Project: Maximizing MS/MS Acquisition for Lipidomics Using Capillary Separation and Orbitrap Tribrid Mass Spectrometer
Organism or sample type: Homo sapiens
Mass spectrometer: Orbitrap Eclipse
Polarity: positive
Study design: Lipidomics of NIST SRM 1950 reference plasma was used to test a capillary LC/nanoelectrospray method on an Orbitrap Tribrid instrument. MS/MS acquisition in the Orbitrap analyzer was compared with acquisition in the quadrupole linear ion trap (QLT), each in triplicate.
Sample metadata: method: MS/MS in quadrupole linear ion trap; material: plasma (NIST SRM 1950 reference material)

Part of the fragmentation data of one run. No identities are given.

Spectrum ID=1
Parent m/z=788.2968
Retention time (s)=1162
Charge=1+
|MZ|relative abundance|
|---|---|
|311.283|100|
|310.258|55|
|95.115|22|
|97.063|14|
|81.034|12|
|123.128|9|
|250.271|8|
|96.078|7|
|111.082|6|
|249.203|6|
|110.104|5|
|69.020|5|
|268.313|5|
|98.064|5|
|267.289|5|
|310.894|4|
|293.276|4|
|124.094|4|
|137.074|4|
|84.111|4|
|151.156|3|
|71.028|3|
|292.319|2|
|138.092|2|
|82.044|2|
|112.058|2|

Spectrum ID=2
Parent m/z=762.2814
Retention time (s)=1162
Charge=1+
|MZ|relative abundance|
|---|---|
|490.051|100|
|534.044|70|
|744.294|51|
|240.161|29|
|97.064|21|
|83.076|19|
|266.244|18|
|68.966|17|
|184.041|16|
|284.182|11|
|111.136|11|
|85.042|10|
|71.030|7|
|182.219|5|
|355.069|5|
|73.999|5|
|700.163|4|
|140.165|4|
|418.970|4|
|185.041|4|
|700.501|3|
|202.218|3|
|112.087|3|
|210.243|3|
|158.092|3|
|154.102|3|
|489.523|3|
|674.264|3|
|688.314|3|
|632.085|3|
|80.999|3|
|283.158|3|
|660.104|2|
|604.242|2|
|301.008|2|
|196.102|2|

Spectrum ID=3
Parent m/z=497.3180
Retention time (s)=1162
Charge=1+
|MZ|relative abundance|
|---|---|
|442.267|100|
|441.273|13|
|386.258|6|
|184.050|6|
|185.089|3|
|385.137|2|
|185.993|2|

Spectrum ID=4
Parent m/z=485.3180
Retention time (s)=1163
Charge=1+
|MZ|relative abundance|
|---|---|
|429.320|100|
|373.207|18|
|317.198|2|

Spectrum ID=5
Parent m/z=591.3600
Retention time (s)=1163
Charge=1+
|MZ|relative abundance|
|---|---|
|480.265|100|
|536.370|31|
|479.283|28|
|424.258|22|
|184.099|17|
|423.146|14|
|104.104|12|
|367.978|5|
|367.138|4|
|481.152|3|
|574.333|3|

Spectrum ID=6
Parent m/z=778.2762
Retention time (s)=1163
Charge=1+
|MZ|relative abundance|
|---|---|
|109.037|100|
|490.057|85|
|744.390|73|
|534.026|64|
|719.710|40|
|719.247|40|
|184.093|33|
|413.259|32|
|470.915|31|
|266.316|30|
|490.887|29|
|368.409|28|
|82.980|28|
|745.081|27|
|127.154|23|
|516.694|20|
|517.535|20|
|513.003|20|
|655.475|19|
|449.686|18|
|185.212|18|
|141.919|16|
|88.023|16|
|389.169|16|
|428.911|16|
|743.988|16|
|491.198|16|
|240.125|15|
|486.833|15|
|581.939|15|
|517.037|15|
|135.123|14|
|402.904|14|
|133.044|14|
|445.803|14|
|525.020|14|

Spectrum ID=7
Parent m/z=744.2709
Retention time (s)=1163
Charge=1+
|MZ|relative abundance|
|---|---|
|490.075|100|
|491.070|50|
|534.115|38|
|241.295|31|
|83.045|25|
|535.297|23|
|534.820|21|
|184.069|21|
|97.041|19|
|621.966|15|
|69.073|14|
|539.972|12|
|267.318|12|
|98.094|12|
|240.178|12|
|491.496|11|
|84.052|9|
|74.028|9|
|111.127|9|
|70.950|9|
|85.102|8|
|490.738|7|
|512.884|7|
|266.178|6|
|414.022|6|
|112.133|5|
|412.799|5|
|125.999|5|
|477.075|5|
|284.275|5|
|429.113|5|
|288.269|5|
|454.730|4|
|476.156|4|
|728.430|4|
|355.092|4|

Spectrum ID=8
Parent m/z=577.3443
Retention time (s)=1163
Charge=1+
|MZ|relative abundance|
|---|---|
|465.219|100|
|521.321|62|
|409.192|19|
|559.543|6|
|315.327|4|
|521.945|3|
|503.388|2|
|541.562|2|
|559.131|2|

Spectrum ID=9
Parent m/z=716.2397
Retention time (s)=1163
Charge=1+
|MZ|relative abundance|
|---|---|
|476.019|100|
|519.964|69|
|384.754|61|
|426.780|47|
|468.913|40|
|578.895|35|
|542.904|30|
|606.057|29|
|483.834|29|
|184.082|28|
|510.914|27|
|399.868|22|
|441.726|22|
|427.177|20|
|591.953|18|
|356.914|18|
|514.677|17|
|511.333|16|
|83.002|14|
|564.015|13|
|133.086|13|
|400.915|13|
|88.969|12|
|520.396|12|
|472.769|11|
|496.016|11|
|97.067|11|
|442.297|10|
|515.046|10|
|537.816|10|
|68.982|9|
|573.540|9|
|592.405|8|
|85.103|8|
|455.721|8|
|384.109|8|

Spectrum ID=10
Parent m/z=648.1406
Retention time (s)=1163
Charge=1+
|MZ|relative abundance|
|---|---|
|109.136|100|
|170.214|54|
|184.015|40|
|66.909|35|
|507.341|24|
|188.054|18|
|152.015|16|
|144.153|11|
|507.783|9|
|141.990|7|
|127.026|7|
|125.960|6|
|594.570|6|
|124.127|5|
|347.986|5|
|357.099|5|
|307.308|5|
|95.032|5|
|152.928|5|
|201.045|5|
|81.009|5|
|476.361|4|
|474.270|4|
|64.925|4|
|493.999|4|
|175.175|4|
|440.812|4|
|155.202|4|
|456.437|4|
|267.220|4|
|275.228|4|
|563.518|3|
|85.112|3|
|425.707|3|
|311.211|3|
|403.377|3|

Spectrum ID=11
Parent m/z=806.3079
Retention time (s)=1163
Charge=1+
|MZ|relative abundance|
|---|---|
|184.082|100|
|311.344|54|
|310.272|41|
|574.143|31|
|109.108|22|
|292.338|21|
|95.046|19|
|97.060|17|
|770.397|15|
|123.164|14|
|490.024|13|
|310.962|9|
|267.249|9|
|534.310|8|
|85.979|7|
|98.011|6|
|142.078|6|
|602.038|5|
|490.434|5|
|110.989|5|
|788.427|5|
|165.023|5|
|415.053|4|
|574.653|4|
|738.756|4|
|146.953|4|
|266.193|4|
|293.217|4|
|185.069|4|
|533.690|4|
|154.136|4|
|124.980|4|
|607.480|3|
|449.360|3|
|85.009|3|
|770.908|3|

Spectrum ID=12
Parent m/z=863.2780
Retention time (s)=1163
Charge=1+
|MZ|relative abundance|
|---|---|
|184.185|100|
|73.980|81|
|267.105|79|
|266.130|70|
|102.117|69|
|311.075|53|
|533.827|49|
|83.063|46|
|88.095|46|
|134.140|43|
|312.379|35|
|104.115|33|
|772.405|33|
|578.628|33|
|201.083|31|
|473.251|28|
|782.278|28|
|791.553|27|
|739.699|27|
|97.022|26|
|489.133|26|
|294.188|25|
|168.990|25|
|634.925|24|
|773.021|24|
|224.131|24|
|539.364|23|
|331.320|23|
|805.497|23|
|590.010|23|
|201.819|22|
|81.060|22|
|592.542|22|
|657.054|22|
|148.927|21|
|319.786|21|

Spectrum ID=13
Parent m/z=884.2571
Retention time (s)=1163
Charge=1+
|MZ|relative abundance|
|---|---|
|306.275|100|
|183.892|81|
|288.305|79|
|800.432|66|
|732.265|62|
|740.191|62|
|634.140|58|
|81.024|58|
|602.319|56|
|745.927|47|
|145.113|47|
|353.828|46|
|328.054|44|
|327.232|43|
|434.774|43|
|487.012|42|
|712.110|42|
|611.494|41|
|531.804|41|
|410.652|40|
|808.263|40|
|726.649|40|
|163.984|38|
|186.210|38|
|645.242|36|
|760.400|35|
|826.363|35|
|373.863|35|
|842.617|35|
|201.202|33|
|354.827|33|
|623.420|33|
|580.411|33|
|609.367|33|
|616.299|32|
|613.332|32|

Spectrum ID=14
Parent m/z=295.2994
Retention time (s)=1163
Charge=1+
|MZ|relative abundance|
|---|---|
|225.092|100|
|91.005|22|
|73.034|20|
|227.002|15|
|56.955|12|
|221.068|5|
|95.094|4|
|109.093|3|
|277.240|3|
|239.080|3|
|69.049|3|
|222.052|3|
|123.112|2|
|97.036|2|
|71.077|2|
|137.071|2|
|133.155|2|
|84.992|2|
|161.036|2|

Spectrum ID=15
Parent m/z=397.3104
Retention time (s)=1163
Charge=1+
|MZ|relative abundance|
|---|---|
|119.162|100|
|56.951|69|
|109.148|46|
|68.988|43|
|97.079|43|
|285.082|42|
|83.112|40|
|95.094|36|
|283.037|35|
|81.073|35|
|85.012|32|
|341.140|28|
|123.089|27|
|111.977|26|
|313.306|26|
|172.966|24|
|155.022|23|
|140.042|22|
|257.123|21|
|361.253|21|
|295.303|20|
|121.160|19|
|379.335|19|
|151.109|18|
|309.192|18|
|369.454|18|
|113.081|17|
|102.070|17|
|333.188|16|
|135.019|16|
|137.080|16|
|337.107|15|
|187.072|15|
|211.165|15|
|165.043|15|
|133.086|14|

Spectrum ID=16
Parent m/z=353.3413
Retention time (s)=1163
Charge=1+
|MZ|relative abundance|
|---|---|
|57.025|100|
|297.136|84|
|83.087|60|
|81.032|56|
|71.074|54|
|335.205|53|
|95.119|51|
|111.138|45|
|99.020|40|
|69.021|39|
|241.197|28|
|86.005|26|
|121.055|26|
|123.062|24|
|85.028|24|
|137.131|23|
|54.964|21|
|163.061|21|
|106.930|20|
|325.146|20|
|143.029|18|
|128.983|18|
|293.149|17|
|213.084|16|
|135.103|16|
|177.050|16|
|149.068|14|
|124.999|14|
|336.402|14|
|169.055|14|
|307.223|13|
|279.192|12|
|93.109|11|
|271.110|11|
|59.019|11|
|100.000|11|

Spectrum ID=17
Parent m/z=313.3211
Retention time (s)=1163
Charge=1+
|MZ|relative abundance|
|---|---|
|91.088|100|
|148.996|45|
|57.027|12|
|71.023|6|
|60.965|4|
|99.096|3|
|225.047|2|

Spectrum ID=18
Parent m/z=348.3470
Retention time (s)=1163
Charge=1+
|MZ|relative abundance|
|---|---|
|89.042|100|
|107.051|90|
|184.213|81|
|99.009|76|
|56.934|60|
|292.082|56|
|123.030|55|
|71.085|52|
|80.994|49|
|112.994|42|
|235.950|32|
|111.023|27|
|74.057|27|
|95.069|26|
|313.324|25|
|85.044|19|
|133.041|19|
|71.890|17|
|96.939|16|
|271.146|15|
|66.956|15|
|235.085|14|
|72.981|14|
|175.097|14|
|85.975|14|
|257.274|14|
|225.113|13|
|287.985|13|
|163.029|12|
|160.904|12|
|283.224|11|
|304.206|11|
|125.168|11|
|69.059|11|
|331.221|11|
|84.082|11|

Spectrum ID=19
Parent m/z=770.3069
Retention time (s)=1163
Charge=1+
|MZ|relative abundance|
|---|---|
|184.085|100|
|95.123|19|
|310.307|14|
|80.972|13|
|574.181|11|
|489.890|10|
|83.086|10|
|68.907|10|
|97.054|9|
|490.272|8|
|267.317|8|
|123.156|7|
|108.996|7|
|263.323|6|
|470.243|5|
|587.997|5|
|292.252|5|
|752.317|4|
|441.891|4|
|125.002|4|
|85.085|4|
|262.107|4|
|268.212|4|
|686.218|4|
|135.082|4|
|710.348|4|
|251.229|3|
|533.855|3|
|248.136|3|
|137.007|3|
|418.766|3|
|414.702|3|
|253.126|3|
|327.309|3|
|395.272|3|
|660.192|3|

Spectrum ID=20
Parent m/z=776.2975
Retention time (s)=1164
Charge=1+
|MZ|relative abundance|
|---|---|
|184.154|100|
|476.001|82|
|520.085|81|
|510.933|62|
|426.840|40|
|542.838|38|
|578.963|32|
|715.954|31|
|468.848|31|
|514.934|26|
|483.825|21|
|591.980|21|
|758.364|18|
|294.189|17|
|606.095|16|
|441.706|15|
|384.817|15|
|552.889|15|
|237.209|14|
|97.119|13|
|83.034|13|
|526.757|13|
|495.853|13|
|111.121|11|
|356.728|11|
|311.251|10|
|384.473|10|
|469.181|9|
|69.008|9|
|467.999|8|
|399.841|8|
|507.953|8|
|489.982|7|
|298.193|7|
|515.772|7|
|95.083|6|

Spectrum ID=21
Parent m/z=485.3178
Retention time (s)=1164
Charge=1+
|MZ|relative abundance|
|---|---|
|430.295|100|
|374.230|14|
|429.316|14|
|373.280|6|

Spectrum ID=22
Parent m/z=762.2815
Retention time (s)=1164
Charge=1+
|MZ|relative abundance|
|---|---|
|745.323|100|
|489.947|72|
|639.539|63|
|491.098|58|
|490.369|42|
|267.331|42|
|533.848|35|
|183.975|34|
|675.319|32|
|354.912|27|
|413.222|23|
|97.121|22|
|303.361|21|
|463.233|20|
|240.116|20|
|69.013|17|
|534.699|17|
|241.094|17|
|85.067|17|
|745.964|17|
|535.064|16|
|507.252|15|
|88.081|14|
|71.035|14|
|531.208|14|
|70.012|13|
|695.346|13|
|355.884|13|
|110.898|13|
|73.961|13|
|458.341|12|
|426.808|12|
|534.231|12|
|645.989|12|
|605.318|11|
|623.209|11|

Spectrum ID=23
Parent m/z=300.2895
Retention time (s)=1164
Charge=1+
|MZ|relative abundance|
|---|---|
|300.291|100|
|76.007|26|
|56.971|15|
|70.953|8|
|85.092|6|
|73.978|6|
|86.119|4|
|68.994|3|
|97.105|2|
|88.007|2|
|282.056|2|
|123.029|2|
|55.020|2|
|81.033|2|
|104.048|2|
|110.922|1|
|118.148|1|
|43.015|1|
|142.900|1|
|109.053|1|
|159.050|1|
|201.962|1|
|102.054|1|
|95.108|1|
|61.930|1|
|239.841|1|
|175.995|1|
|133.081|1|
|240.181|1|
|229.915|1|
|188.021|1|
|66.999|1|
|57.962|1|
|99.018|1|
|215.984|1|
|69.960|1|

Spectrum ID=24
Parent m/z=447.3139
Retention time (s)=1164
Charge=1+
|MZ|relative abundance|
|---|---|
|149.043|100|
|360.955|99|
|72.978|98|
|71.047|98|
|56.983|96|
|105.020|85|
|85.077|76|
|176.995|42|
|391.297|39|
|99.011|38|
|91.040|26|
|429.357|21|
|166.953|19|
|359.992|15|
|342.869|15|
|100.060|14|
|223.080|12|
|54.922|11|
|359.141|11|
|358.807|10|
|83.027|10|
|225.037|9|
|119.102|8|
|169.013|8|
|123.005|8|
|340.990|7|
|341.320|7|
|240.964|7|
|97.080|7|
|150.008|7|
|132.925|6|
|164.950|6|
|227.063|6|
|384.260|6|
|195.019|6|
|341.675|6|

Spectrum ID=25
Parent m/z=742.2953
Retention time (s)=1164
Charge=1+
|MZ|relative abundance|
|---|---|
|287.289|100|
|619.871|26|
|184.005|19|
|537.920|15|
|426.810|13|
|511.049|12|
|412.032|12|
|413.195|11|
|577.946|9|
|483.024|8|
|510.662|8|
|529.303|6|
|300.098|6|
|495.768|5|
|527.338|5|
|298.240|5|
|537.456|5|
|524.863|5|
|725.846|5|
|340.382|5|
|697.366|4|
|286.804|4|
|283.795|4|
|725.341|4|
|542.900|4|
|525.332|4|
|82.954|4|
|397.724|3|
|133.088|3|
|389.193|3|
|282.965|3|
|654.757|3|
|337.235|3|
|496.187|3|
|353.166|3|
|453.872|3|

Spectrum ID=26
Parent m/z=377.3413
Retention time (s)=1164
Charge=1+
|MZ|relative abundance|
|---|---|
|335.184|100|
|57.002|80|
|71.082|63|
|85.058|44|
|111.078|23|
|95.061|13|
|359.102|12|
|264.967|9|
|320.962|9|
|81.029|9|
|321.379|8|
|342.330|8|
|317.335|8|
|137.139|7|
|149.128|7|
|89.087|6|
|194.996|6|
|68.937|5|
|123.067|5|
|96.987|4|
|83.039|4|
|109.097|4|
|221.108|4|
|134.902|4|
|121.078|4|
|54.953|4|
|163.070|3|
|150.977|3|
|133.017|3|
|167.105|3|
|93.074|3|
|119.075|3|
|113.067|3|

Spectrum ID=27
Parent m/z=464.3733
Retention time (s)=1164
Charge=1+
|MZ|relative abundance|
|---|---|
|74.066|100|
|360.968|68|
|148.968|50|
|431.105|29|
|359.021|16|
|343.054|14|
|72.970|12|
|71.009|10|
|167.026|10|
|91.081|9|
|447.182|8|
|359.879|8|
|151.079|7|
|446.360|7|
|141.011|6|
|177.043|6|
|225.005|6|
|170.999|5|
|102.042|5|
|56.949|5|
|223.009|5|
|123.025|5|
|408.442|4|
|341.243|4|
|149.933|4|
|169.134|4|
|120.918|4|
|428.708|3|
|184.145|3|
|194.080|3|
|81.089|3|
|95.050|3|
|69.068|3|
|299.153|3|
|154.945|3|
|360.280|3|

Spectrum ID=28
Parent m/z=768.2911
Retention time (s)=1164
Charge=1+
|MZ|relative abundance|
|---|---|
|310.228|100|
|184.013|44|
|268.215|28|
|267.267|16|
|486.032|14|
|81.084|14|
|95.121|14|
|97.075|11|
|109.107|10|
|111.092|9|
|82.976|9|
|724.292|9|
|69.008|8|
|310.843|7|
|294.218|6|
|249.206|6|
|292.242|5|
|530.172|5|
|202.073|5|
|123.095|4|
|85.053|4|
|312.373|4|
|165.180|4|
|750.544|3|
|585.436|3|
|724.689|3|
|668.392|3|
|101.985|3|
|429.157|3|
|125.107|2|
|418.825|2|
|151.154|2|
|70.930|2|
|426.231|2|
|600.108|2|
|157.091|2|

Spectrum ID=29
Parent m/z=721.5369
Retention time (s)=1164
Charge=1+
|MZ|relative abundance|
|---|---|
|340.325|100|
|184.006|13|
|123.064|10|
|283.261|9|
|182.046|7|
|341.016|3|
|366.415|3|
|300.061|2|
|102.077|2|
|81.029|2|

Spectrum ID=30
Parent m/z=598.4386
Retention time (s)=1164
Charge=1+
|MZ|relative abundance|
|---|---|
|102.056|100|
|340.337|21|
|123.077|19|
|580.537|14|
|542.445|10|
|497.413|10|
|429.143|8|
|223.041|7|
|527.619|6|
|485.398|6|
|405.247|6|
|485.077|6|
|114.043|5|
|503.382|5|
|581.357|5|
|539.263|5|
|357.010|5|
|441.306|4|
|545.572|4|
|562.275|4|
|85.981|4|
|95.040|4|
|282.059|4|
|484.291|4|
|74.026|4|
|341.170|4|
|411.024|4|
|139.077|4|
|185.083|3|
|557.444|3|
|401.097|3|
|403.114|3|
|527.309|3|
|300.263|3|
|81.083|3|
|385.247|3|

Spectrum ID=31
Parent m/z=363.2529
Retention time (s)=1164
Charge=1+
|MZ|relative abundance|
|---|---|
|363.248|100|
|149.033|83|
|56.955|52|
|251.035|41|
|307.070|26|
|81.077|14|
|202.056|10|
|143.152|10|
|345.210|9|
|109.114|8|
|83.005|8|
|102.119|8|
|96.980|7|
|132.950|7|
|69.055|7|
|285.133|7|
|135.095|6|
|193.206|6|
|137.062|6|
|303.115|6|
|120.998|6|
|125.084|5|
|84.978|5|
|71.069|5|
|98.991|5|
|167.071|5|
|195.184|4|
|216.155|4|
|93.085|4|
|177.198|4|
|88.952|4|
|247.190|4|
|221.165|4|
|203.064|4|
|346.185|3|
|301.964|3|

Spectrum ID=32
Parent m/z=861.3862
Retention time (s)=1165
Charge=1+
|MZ|relative abundance|
|---|---|
|310.268|100|
|74.011|76|
|184.032|15|
|88.020|14|
|95.113|13|
|109.088|10|
|83.113|10|
|81.053|9|
|97.014|8|
|507.256|8|
|283.309|6|
|267.092|4|
|282.047|3|
|192.974|3|
|249.062|3|
|763.003|3|
|310.898|3|
|364.198|3|
|140.919|2|
|124.909|2|
|616.782|2|
|222.153|2|
|309.909|2|
|112.981|2|
|494.668|2|
|741.628|2|

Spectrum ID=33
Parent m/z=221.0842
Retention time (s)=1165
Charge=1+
|MZ|relative abundance|
|---|---|
|149.001|100|
|73.048|18|
|93.093|13|
|208.943|9|
|57.007|6|
|74.995|6|
|121.016|6|
|177.114|6|
|95.075|5|
|195.131|5|
|205.061|4|
|135.153|4|
|109.110|4|
|81.003|4|
|163.055|4|
|82.938|3|
|125.130|3|
|167.041|3|
|181.014|3|
|69.065|3|
|97.044|3|
|107.012|3|
|58.927|2|
|139.013|2|
|105.063|2|
|79.011|2|

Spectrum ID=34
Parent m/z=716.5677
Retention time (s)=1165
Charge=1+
|MZ|relative abundance|
|---|---|
|133.082|100|
|89.026|83|
|177.170|74|
|573.292|71|
|291.313|59|
|183.885|46|
|335.294|39|
|475.949|37|
|184.219|37|
|417.305|28|
|71.064|28|
|490.016|27|
|467.331|25|
|68.930|18|
|261.235|18|
|401.803|18|
|580.035|17|
|511.872|17|
|118.891|17|
|485.316|17|
|327.200|16|
|469.843|15|
|384.956|15|
|297.133|15|
|675.703|15|
|443.226|15|
|160.989|15|
|520.290|15|
|427.845|14|
|148.969|14|
|553.245|14|
|249.201|14|
|498.340|13|
|209.142|13|
|165.023|12|
|163.077|12|

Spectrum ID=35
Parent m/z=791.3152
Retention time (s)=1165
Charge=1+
|MZ|relative abundance|
|---|---|
|490.059|100|
|183.971|92|
|773.384|89|
|491.040|86|
|534.106|62|
|295.305|62|
|535.110|49|
|269.304|36|
|294.275|32|
|83.111|27|
|268.318|26|
|68.999|20|
|312.359|18|
|98.127|16|
|310.319|16|
|313.266|14|
|311.270|13|
|85.091|12|
|185.076|12|
|84.109|12|
|74.013|12|
|71.059|11|
|729.328|11|
|717.289|9|
|112.138|8|
|661.192|8|
|86.095|8|
|703.313|7|
|154.125|7|
|70.011|7|
|647.249|7|
|675.235|6|
|95.067|6|
|168.144|5|
|126.141|5|
|689.294|5|

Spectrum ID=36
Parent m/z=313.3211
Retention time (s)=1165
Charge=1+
|MZ|relative abundance|
|---|---|
|91.073|100|
|92.044|60|
|225.135|43|
|148.983|43|
|54.916|41|
|149.957|33|
|57.032|32|
|81.039|22|
|71.058|17|
|60.962|12|
|85.065|10|
|58.062|6|
|99.096|5|
|225.947|5|
|72.057|4|
|86.090|3|
|69.095|3|
|111.117|3|
|61.942|2|
|97.097|2|
|83.039|2|

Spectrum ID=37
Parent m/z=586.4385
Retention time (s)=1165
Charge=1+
|MZ|relative abundance|
|---|---|
|102.115|100|
|527.415|15|
|485.358|7|
|530.373|7|
|474.303|6|
|429.254|5|

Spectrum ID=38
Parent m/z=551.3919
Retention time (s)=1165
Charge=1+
|MZ|relative abundance|
|---|---|
|239.140|100|
|492.275|84|
|104.056|58|
|221.074|55|
|225.007|53|
|240.078|51|
|222.118|39|
|296.075|36|
|370.114|31|
|298.991|28|
|300.057|27|
|295.154|24|
|149.058|22|
|166.986|22|
|225.963|20|
|369.094|15|
|147.006|14|
|149.975|12|
|355.901|11|
|85.992|10|
|313.188|9|
|314.101|9|
|73.025|9|
|91.108|8|
|167.964|8|
|227.987|7|
|515.464|6|
|227.012|6|
|183.969|6|
|449.295|6|
|282.037|5|
|533.621|5|
|285.946|5|
|207.189|4|
|223.018|4|
|533.279|4|

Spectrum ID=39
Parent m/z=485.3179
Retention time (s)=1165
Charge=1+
|MZ|relative abundance|
|---|---|
|431.308|100|
|430.314|28|
|375.192|13|
|374.268|8|
|346.334|7|
|157.123|7|

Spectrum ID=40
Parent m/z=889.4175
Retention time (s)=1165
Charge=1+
|MZ|relative abundance|
|---|---|
|102.070|100|
|103.126|19|
|184.174|14|
|192.926|6|
|85.115|6|
|445.998|6|
|427.189|6|
|429.426|5|
|440.177|5|
|101.096|4|
|658.805|4|
|80.960|4|
|397.080|4|
|549.920|3|
|302.071|3|
|310.219|3|
|812.553|3|
|605.092|3|
|85.977|3|
|820.631|3|
|355.248|3|
|402.338|3|
|163.082|3|
|485.898|3|
|823.986|3|
|233.010|3|
|171.156|3|
|492.295|3|
|661.525|2|
|341.829|2|
|549.530|2|
|508.520|2|
|442.075|2|
|465.199|2|
|359.082|2|
|854.508|2|
